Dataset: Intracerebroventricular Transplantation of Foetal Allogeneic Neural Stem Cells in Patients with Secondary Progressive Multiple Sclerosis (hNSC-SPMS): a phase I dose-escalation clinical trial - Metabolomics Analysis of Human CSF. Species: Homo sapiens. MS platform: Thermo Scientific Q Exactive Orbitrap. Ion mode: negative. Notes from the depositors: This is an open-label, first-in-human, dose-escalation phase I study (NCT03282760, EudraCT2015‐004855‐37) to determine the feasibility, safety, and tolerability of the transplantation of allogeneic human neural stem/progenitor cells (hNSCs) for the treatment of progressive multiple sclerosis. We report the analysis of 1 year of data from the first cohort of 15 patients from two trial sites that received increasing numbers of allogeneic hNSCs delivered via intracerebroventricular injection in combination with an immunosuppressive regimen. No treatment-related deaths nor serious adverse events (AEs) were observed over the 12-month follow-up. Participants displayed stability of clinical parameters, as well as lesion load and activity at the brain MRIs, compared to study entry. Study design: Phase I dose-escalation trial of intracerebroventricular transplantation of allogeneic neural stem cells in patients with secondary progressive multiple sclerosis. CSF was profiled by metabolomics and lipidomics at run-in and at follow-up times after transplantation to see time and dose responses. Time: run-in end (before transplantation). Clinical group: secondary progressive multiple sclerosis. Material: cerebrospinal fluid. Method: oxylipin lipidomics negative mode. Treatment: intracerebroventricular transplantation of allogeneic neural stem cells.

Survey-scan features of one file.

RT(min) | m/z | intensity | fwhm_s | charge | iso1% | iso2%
3.28 | 409.932 | 2.8e4 | 2 | - | - | -
3.28 | 405.027 | 2.6e4 | 2 | - | - | -
3.28 | 367.034 | 2.6e4 | 2 | - | - | -
3.28 | 468.977 | 2.3e4 | 2 | - | - | -
3.28 | 269.151 | 2.3e4 | 83 | - | - | -
3.28 | 228.966 | 2.3e4 | 1 | - | - | -
3.28 | 438.965 | 2.3e4 | 2 | - | - | -
3.28 | 345.032 | 2.1e4 | 2 | - | - | -
3.28 | 385.024 | 2.7e5 | 2 | 1 | 26 | 15
3.28 | 320.033 | 2.4e5 | 2 | - | - | -
3.28 | 403.946 | 2.2e5 | 3 | 1 | 26 | 42
3.28 | 287.045 | 1.8e5 | 2 | - | - | -
3.28 | 375.025 | 1.5e5 | 3 | 1 | 36 | 17
3.28 | 301.005 | 1.1e5 | 3 | 1 | 21 | -
3.28 | 272.993 | 1.1e5 | 2 | - | - | -
3.28 | 419.960 | 1.0e5 | 2 | - | - | -
3.28 | 227.986 | 1.0e5 | 2 | - | - | -
3.28 | 154.946 | 1.0e5 | 2 | - | - | -
3.28 | 461.960 | 9.3e4 | 2 | 1 | 26 | 54
3.28 | 561.975 | 7.1e4 | 2 | 1 | 32 | -
3.28 | 400.989 | 6.9e4 | 2 | - | - | -
3.28 | 420.958 | 6.4e4 | 2 | - | - | -
3.28 | 296.509 | 5.6e4 | 2 | - | - | -
3.28 | 416.962 | 5.5e4 | 2 | - | - | -
3.28 | 316.444 | 5.2e4 | 2 | - | - | -
3.28 | 436.970 | 5.1e4 | 2 | - | - | -
3.28 | 385.012 | 4.9e4 | 2 | - | - | -
3.28 | 407.006 | 4.7e4 | 2 | - | - | -
3.28 | 559.997 | 4.2e4 | 3 | - | - | -
3.28 | 446.995 | 4.1e4 | 2 | - | - | -
3.28 | 377.004 | 3.2e4 | 2 | - | - | -
3.28 | 529.018 | 3.2e4 | 1 | - | - | -
3.28 | 222.678 | 3.0e4 | 2 | - | - | -
3.28 | 359.003 | 2.8e4 | 2 | - | - | -
3.28 | 486.950 | 2.7e4 | 2 | - | - | -
3.28 | 447.083 | 2.6e4 | 91 | - | - | -
3.28 | 457.965 | 2.5e4 | 2 | - | - | -
3.28 | 210.955 | 2.4e4 | 2 | - | - | -
3.28 | 439.923 | 2.2e4 | 2 | - | - | -
3.28 | 359.084 | 2.1e4 | 5 | - | - | -
3.29 | 227.165 | 1.1e5 | 9 | - | - | -
3.29 | 118.926 | 5.4e4 | 9 | - | - | -
3.29 | 594.123 | 4.3e4 | 105 | - | - | -
3.29 | 267.072 | 3.3e4 | 96 | - | - | -
3.29 | 408.933 | 2.9e4 | 2 | - | - | -
3.29 | 283.192 | 2.6e4 | 15 | - | - | -
3.29 | 487.948 | 2.5e4 | 2 | - | - | -
3.30 | 261.099 | 3.7e4 | 10 | - | - | -
3.30 | 204.940 | 2.2e4 | 62 | - | - | -
3.31 | 473.240 | 2.7e4 | 2 | - | - | -
3.32 | 156.980 | 3.8e4 | 75 | - | - | -
3.32 | 177.091 | 3.3e4 | 4 | - | - | -
3.32 | 285.207 | 2.6e4 | 11 | - | - | -
3.34 | 127.039 | 2.1e4 | 2 | - | - | -
3.37 | 269.213 | 1.2e5 | 149 | - | - | -
3.37 | 373.953 | 2.4e5 | 9 | - | - | -
3.37 | 329.234 | 2.0e5 | 4 | 1 | 18 | -
3.38 | 159.975 | 8.2e4 | 77 | - | - | -
3.39 | 307.035 | 3.1e5 | 5 | - | - | -
3.39 | 375.024 | 1.6e5 | 3 | - | - | -
3.39 | 150.987 | 1.3e5 | 3 | - | - | -
3.39 | 146.922 | 1.2e5 | 4 | - | - | -
3.39 | 151.005 | 2.8e5 | 2 | - | - | -
3.39 | 221.048 | 2.7e5 | 3 | - | - | -
3.39 | 411.239 | 2.6e5 | 3 | - | - | -
3.39 | 150.008 | 2.4e5 | 4 | - | - | -
3.39 | 224.671 | 2.0e5 | 3 | - | - | -
3.39 | 381.966 | 1.9e5 | 5 | - | - | -
3.39 | 192.980 | 1.8e5 | 3 | - | - | -
3.39 | 357.014 | 1.7e5 | 4 | - | - | -
3.39 | 285.082 | 1.6e5 | 3 | - | - | -
3.39 | 328.956 | 1.5e5 | 3 | - | - | -
3.39 | 143.070 | 1.1e5 | 181 | - | - | -
3.39 | 384.950 | 1.0e5 | 4 | - | - | -
3.39 | 593.123 | 1.0e5 | 17 | - | - | -
3.40 | 351.034 | 1.7e5 | 3 | - | - | -
3.40 | 158.978 | 1.5e5 | 71 | - | - | -
3.40 | 600.026 | 1.5e5 | 3 | 1 | 60 | -
3.40 | 222.317 | 1.2e5 | 3 | - | - | -
3.40 | 243.035 | 2.9e5 | 3 | - | - | -
3.40 | 655.160 | 2.7e5 | 139 | - | - | -
3.40 | 463.234 | 2.6e5 | 3 | - | - | -
3.40 | 277.034 | 2.0e5 | 3 | - | - | -
3.40 | 225.757 | 1.5e5 | 4 | - | - | -
3.41 | 206.996 | 3.1e5 | 3 | - | - | -
3.41 | 510.119 | 1.7e5 | 13 | - | - | -
3.41 | 223.676 | 2.9e5 | 3 | - | - | -
3.41 | 530.042 | 1.5e5 | 4 | - | - | -
3.42 | 484.999 | 2.3e5 | 5 | - | - | -
3.42 | 199.133 | 1.1e5 | 89 | - | - | -
3.42 | 126.055 | 8.5e4 | 54 | - | - | -
3.42 | 173.081 | 7.4e4 | 29 | - | - | -
3.42 | 581.141 | 3.0e5 | 133 | - | - | -
3.42 | 149.071 | 7.6e4 | 9 | - | - | -
3.43 | 146.982 | 1.1e5 | 25 | - | - | -
3.43 | 531.044 | 4.6e4 | 2 | - | - | -
3.43 | 127.086 | 4.6e4 | 5 | - | - | -
3.43 | 485.997 | 9.6e4 | 3 | - | - | -
3.43 | 433.965 | 8.3e4 | 4 | - | - | -
3.43 | 353.013 | 7.4e4 | 3 | - | - | -
3.43 | 208.953 | 6.0e4 | 4 | - | - | -
3.43 | 232.998 | 5.8e4 | 8 | - | - | -
3.43 | 132.867 | 5.8e4 | 3 | - | - | -
3.43 | 511.116 | 4.8e4 | 1 | - | - | -
3.43 | 185.081 | 4.2e4 | 27 | - | - | -
3.44 | 464.113 | 2.1e5 | 201 | - | - | -
3.44 | 203.060 | 1.2e5 | 63 | - | - | -
3.44 | 423.935 | 8.8e4 | 2 | - | - | -
3.44 | 430.006 | 7.9e4 | 4 | - | - | -
3.44 | 381.987 | 5.9e4 | 3 | - | - | -
3.44 | 118.925 | 5.5e4 | 1 | - | - | -
3.44 | 321.982 | 4.8e4 | 4 | - | - | -
3.44 | 164.927 | 1.3e5 | 158 | - | - | -
3.44 | 201.038 | 8.3e4 | 20 | - | - | -
3.44 | 166.923 | 4.7e4 | 5 | - | - | -
3.44 | 743.140 | 4.4e4 | 5 | - | - | -
3.45 | 656.160 | 1.3e5 | 23 | - | - | -
3.45 | 225.377 | 6.0e4 | 5 | - | - | -
3.45 | 731.178 | 5.3e4 | 9 | - | - | -
3.45 | 153.102 | 5.1e4 | 16 | - | - | -
3.45 | 105.044 | 4.4e4 | 2 | - | - | -
3.45 | 409.970 | 4.1e4 | 4 | - | - | -
3.45 | 185.118 | 1.2e5 | 29 | - | - | -
3.45 | 382.003 | 9.9e4 | 6 | - | - | -
3.45 | 106.040 | 9.6e4 | 18 | - | - | -
3.45 | 302.985 | 7.3e4 | 1 | - | - | -
3.45 | 355.987 | 6.4e4 | 4 | - | - | -
3.45 | 224.671 | 5.6e4 | 3 | - | - | -
3.45 | 112.039 | 4.4e4 | 2 | - | - | -
3.45 | 225.149 | 4.0e4 | 3 | - | - | -
3.45 | 357.025 | 3.6e4 | 2 | - | - | -
3.46 | 243.160 | 2.6e5 | 5 | - | - | -
3.46 | 265.143 | 4.0e4 | 3 | - | - | -
3.46 | 161.012 | 3.5e4 | 7 | - | - | -
3.46 | 144.065 | 3.1e4 | 13 | - | - | -
3.46 | 164.956 | 3.0e4 | 9 | - | - | -
3.46 | 571.112 | 5.2e4 | 18 | - | - | -
3.46 | 164.895 | 4.6e4 | 25 | - | - | -
3.46 | 239.164 | 4.0e4 | 4 | - | - | -
3.46 | 376.024 | 3.5e4 | 4 | - | - | -
3.46 | 226.997 | 3.0e4 | 6 | - | - | -
3.46 | 183.102 | 2.7e4 | 6 | - | - | -
3.46 | 155.070 | 2.6e4 | 40 | - | - | -
3.46 | 396.019 | 2.4e4 | 3 | - | - | -
3.46 | 214.153 | 2.3e4 | 25 | - | - | -
3.47 | 164.082 | 3.9e4 | 19 | - | - | -
3.47 | 175.959 | 3.3e4 | 3 | - | - | -
3.47 | 172.105 | 2.2e4 | 2 | - | - | -
3.48 | 117.054 | 2.2e5 | 18 | - | - | -
3.48 | 346.054 | 1.3e5 | 2 | - | - | -
3.48 | 494.110 | 1.1e5 | 3 | 1 | 38 | -
3.48 | 285.127 | 6.5e4 | 4 | - | - | -
3.48 | 114.933 | 6.0e4 | 24 | - | - | -
3.48 | 155.082 | 5.9e4 | 26 | - | - | -
3.48 | 223.123 | 4.5e4 | 2 | - | - | -
3.48 | 261.942 | 4.0e4 | 4 | - | - | -
3.48 | 595.121 | 3.5e4 | 18 | - | - | -
3.48 | 125.034 | 3.4e4 | 46 | - | - | -
3.48 | 291.102 | 3.1e4 | 2 | - | - | -
3.48 | 173.030 | 2.8e4 | 10 | - | - | -
3.48 | 222.318 | 2.6e4 | 2 | - | - | -
3.48 | 423.193 | 2.4e4 | 2 | - | - | -
3.48 | 303.030 | 2.4e4 | 3 | - | - | -
3.48 | 732.178 | 2.2e4 | 21 | - | - | -
3.48 | 336.025 | 2.1e4 | 2 | - | - | -
3.48 | 187.097 | 1.1e5 | 25 | - | - | -
3.48 | 215.009 | 5.5e4 | 22 | - | - | -
3.48 | 227.128 | 4.6e4 | 10 | - | - | -
3.48 | 124.050 | 3.2e4 | 20 | - | - | -
3.48 | 153.066 | 3.1e4 | 27 | - | - | -
3.48 | 151.039 | 2.3e4 | 16 | - | - | -
3.48 | 311.223 | 2.2e4 | 8 | - | - | -
3.48 | 102.932 | 2.2e4 | 6 | - | - | -
3.48 | 190.098 | 2.1e4 | 16 | - | - | -
3.49 | 162.892 | 1.1e5 | 24 | - | - | -
3.49 | 159.893 | 8.0e4 | 24 | - | - | -
3.49 | 498.093 | 7.4e4 | 18 | - | - | -
3.49 | 135.044 | 5.9e4 | 23 | - | - | -
3.49 | 192.928 | 4.9e4 | 20 | - | - | -
3.49 | 283.192 | 4.6e4 | 9 | - | - | -
3.49 | 279.908 | 4.1e4 | 16 | - | - | -
3.49 | 148.979 | 3.6e4 | 5 | - | - | -
3.49 | 169.086 | 3.4e4 | 28 | - | - | -
3.49 | 231.932 | 2.8e4 | 13 | - | - | -
3.49 | 240.447 | 2.8e4 | 5 | - | - | -
3.49 | 224.378 | 7.6e4 | 6 | - | - | -
3.49 | 118.926 | 5.7e4 | 4 | - | - | -
3.49 | 217.112 | 3.4e4 | 4 | - | - | -
3.49 | 141.055 | 3.0e4 | 11 | - | - | -
3.49 | 132.922 | 3.0e4 | 31 | - | - | -
3.49 | 357.924 | 2.1e4 | 17 | - | - | -
3.50 | 222.684 | 2.8e5 | 3 | - | - | -
3.50 | 238.677 | 1.3e5 | 3 | - | - | -
3.50 | 147.920 | 5.9e4 | 15 | - | - | -
3.50 | 224.676 | 3.0e4 | 3 | - | - | -
3.50 | 145.061 | 2.8e4 | 14 | - | - | -
3.50 | 207.931 | 2.7e4 | 11 | - | - | -
3.50 | 114.935 | 2.4e4 | 13 | - | - | -
3.50 | 197.093 | 2.3e4 | 34 | - | - | -
3.50 | 373.045 | 2.3e5 | 3 | 1 | 29 | 20
